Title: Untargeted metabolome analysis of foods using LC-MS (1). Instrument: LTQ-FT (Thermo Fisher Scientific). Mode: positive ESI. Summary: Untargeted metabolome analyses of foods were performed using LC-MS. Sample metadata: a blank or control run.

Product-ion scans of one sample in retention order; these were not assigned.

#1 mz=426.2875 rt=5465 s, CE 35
m/e       Int.
409.4004  263
408.2952  999
395.1484  79
392.4813  66
391.1582  280
390.1614  51
385.2099  183
384.2434  78
381.2035  64
370.1246  107
336.1822  37
331.1948  71
298.1528  48
281.3089  86
270.9779  56
258.9098  55
257.0293  42
187.0868  135
169.1010  107
163.1297  51
153.0094  37
136.8430  32

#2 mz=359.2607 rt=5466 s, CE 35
m/e       Int.
341.2079  999
323.3438  38
265.2721  146
251.3063  458
247.1738  53
187.0456  41

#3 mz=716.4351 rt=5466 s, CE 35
m/e       Int.
699.3099  999
698.2461  53
595.3876  111
225.1847  47

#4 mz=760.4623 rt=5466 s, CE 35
m/e       Int.
743.7617  118
743.1453  999
724.3420  64
703.5989  53
699.6164  48
639.1523  73
637.1382  44
632.9125  44
611.6747  76
595.3045  54
579.0687  58
552.2286  75
373.3048  136
322.2888  68
309.0948  43
281.0627  131
273.2876  86
269.0562  33

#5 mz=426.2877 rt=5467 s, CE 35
m/e       Int.
418.7256  39
409.2434  280
408.1560  999
394.0991  52
391.6749  75
390.4576  119
385.3117  53
379.2958  34
377.1881  115
372.0565  39
367.9106  49
354.0832  90
339.2031  130
337.2008  46
334.1876  40
332.3150  40
314.0579  129
284.2735  86
280.9948  102
262.9623  124
243.0260  104
237.0596  54
180.9214  62
175.1120  73
157.1710  33
135.0831  91

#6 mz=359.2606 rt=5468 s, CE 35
m/e       Int.
341.3541  999
265.0560  75
251.2891  258
247.2876  46

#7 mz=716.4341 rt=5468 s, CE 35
m/e       Int.
699.4290  999
698.8012  199
611.3024  36
595.2050  123
521.4032  40
403.3782  39
372.8298  32

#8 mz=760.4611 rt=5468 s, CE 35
m/e       Int.
743.3839  999
742.6510  185
639.1811  164
551.5600  38
523.1736  36
419.1080  38
416.8967  87
400.8582  45
373.3380  79
357.1614  92

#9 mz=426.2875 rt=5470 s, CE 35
m/e       Int.
403.0263  999
396.0724  352
390.7926  488
379.2473  711
357.4194  303
341.8675  257
337.3170  167
297.2362  334
282.1916  792
272.0233  677

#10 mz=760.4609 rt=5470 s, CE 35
m/e       Int.
743.2294  999
655.6711  84
639.3976  34
637.1340  55
507.6615  46
373.2081  87
322.3848  65
308.9291  33
281.1507  37

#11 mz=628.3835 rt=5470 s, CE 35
m/e       Int.
612.2237  621
611.2148  999
508.3035  129
507.2142  145
463.3010  42

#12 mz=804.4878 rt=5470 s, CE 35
m/e       Int.
787.3649  999
724.3966  57
683.3160  175
682.6404  42
672.4028  45
654.9410  35
616.0627  45
577.3416  33
463.2498  53
409.1714  32
401.3786  32
373.2041  132
370.8923  44
365.2330  39
311.2462  63
264.8784  30
